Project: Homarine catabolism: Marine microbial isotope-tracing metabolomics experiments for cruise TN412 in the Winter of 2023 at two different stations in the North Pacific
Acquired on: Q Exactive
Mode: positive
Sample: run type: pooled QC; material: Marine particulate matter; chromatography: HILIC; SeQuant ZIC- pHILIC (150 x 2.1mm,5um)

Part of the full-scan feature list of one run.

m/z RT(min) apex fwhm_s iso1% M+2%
152.074 10.02 7.6e4 11 - -
157.097 10.02 5.5e4 27 - -
338.056 10.02 3.5e4 30 - -
310.311 10.02 2.2e4 25 - -
256.059 10.04 4.2e4 11 - -
126.053 10.04 4.0e4 35 - -
359.965 10.04 3.6e4 10 - -
172.133 10.04 3.4e4 25 - -
129.077 10.04 3.3e4 13 - -
160.023 10.04 2.6e4 34 - -
89.035 10.04 2.6e4 12 - -
357.967 10.04 2.3e4 10 - -
161.063 10.06 1.7e5 12 - -
144.928 10.06 6.0e4 12 - -
60.058 10.06 5.1e4 10 - -
191.111 10.06 4.9e4 23 - -
89.108 10.06 4.4e4 16 - -
143.040 10.06 3.8e4 28 - -
96.958 10.06 3.3e4 11 - -
252.025 10.07 2.6e4 11 - -
212.033 10.09 7.3e4 13 - -
234.918 10.09 3.7e4 13 - -
506.040 10.09 2.8e4 7 - -
265.177 10.09 2.5e4 6 - -
62.983 10.10 1.3e5 15 - -
341.104 10.10 1.1e5 25 - -
488.178 10.10 6.3e4 9 - -
166.975 10.10 3.7e4 11 - -
168.946 10.10 3.7e4 12 - -
105.045 10.10 3.5e4 17 - -
162.929 10.10 3.4e4 11 - -
112.421 10.10 3.0e4 20 - -
484.058 10.10 2.9e4 14 - -
92.071 10.10 2.6e4 8 - -
101.060 10.10 2.4e4 16 - -
228.196 10.12 9.4e4 316 - -
272.134 10.12 5.9e4 14 - -
138.974 10.12 5.8e4 8 - -
354.099 10.12 5.1e4 27 - -
187.144 10.12 4.8e4 30 - -
